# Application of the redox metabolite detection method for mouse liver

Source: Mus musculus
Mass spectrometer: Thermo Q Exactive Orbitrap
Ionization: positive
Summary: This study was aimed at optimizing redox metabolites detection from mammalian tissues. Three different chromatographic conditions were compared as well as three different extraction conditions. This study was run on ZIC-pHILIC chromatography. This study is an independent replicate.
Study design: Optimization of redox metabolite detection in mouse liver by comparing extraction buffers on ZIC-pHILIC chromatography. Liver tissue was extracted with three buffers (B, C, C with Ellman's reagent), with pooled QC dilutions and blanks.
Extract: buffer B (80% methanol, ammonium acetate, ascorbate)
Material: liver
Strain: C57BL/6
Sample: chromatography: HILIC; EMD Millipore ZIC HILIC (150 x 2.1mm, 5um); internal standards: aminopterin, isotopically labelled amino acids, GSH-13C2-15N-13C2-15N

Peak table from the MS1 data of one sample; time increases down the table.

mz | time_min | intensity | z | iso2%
201.160 | 19.50 | 2.0e4 | - | -
203.053 | 19.55 | 8.8e4 | - | -
332.900 | 19.55 | 3.3e4 | - | -
235.921 | 19.55 | 3.2e4 | - | -
464.844 | 19.55 | 3.0e4 | - | -
162.100 | 19.55 | 2.3e4 | - | -
154.123 | 19.55 | 2.3e4 | - | -
187.181 | 19.55 | 2.1e4 | - | -
472.833 | 19.55 | 1.9e4 | - | -
457.158 | 19.57 | 4.3e4 | - | -
261.121 | 19.57 | 4.1e4 | - | -
262.912 | 19.57 | 2.0e4 | - | -
292.202 | 19.57 | 2.0e4 | - | -
144.043 | 19.57 | 1.8e4 | - | -
546.793 | 19.60 | 7.5e4 | - | -
420.867 | 19.60 | 5.6e4 | - | -
557.247 | 19.60 | 5.2e4 | - | -
128.948 | 19.60 | 3.4e4 | - | -
398.872 | 19.60 | 3.3e4 | - | -
190.050 | 19.60 | 2.4e4 | - | -
186.185 | 19.60 | 2.4e4 | - | -
136.076 | 19.60 | 2.2e4 | - | -
392.287 | 19.60 | 2.2e4 | - | -
466.841 | 19.60 | 2.1e4 | - | -
487.841 | 19.60 | 2.0e4 | - | -
552.811 | 19.62 | 1.5e5 | - | -
412.866 | 19.62 | 3.5e4 | - | -
346.895 | 19.62 | 3.3e4 | - | -
478.838 | 19.62 | 3.2e4 | - | -
75.094 | 19.62 | 2.9e4 | - | -
157.084 | 19.62 | 2.6e4 | - | -
88.112 | 19.62 | 2.3e4 | - | -
140.107 | 19.62 | 2.2e4 | - | -
254.175 | 19.62 | 2.1e4 | - | -
213.185 | 19.62 | 1.9e4 | - | -
137.096 | 19.62 | 1.8e4 | - | -
152.107 | 19.62 | 1.7e4 | - | -
296.918 | 19.65 | 6.6e4 | - | -
530.830 | 19.65 | 6.5e4 | - | -
570.846 | 19.65 | 5.1e4 | - | -
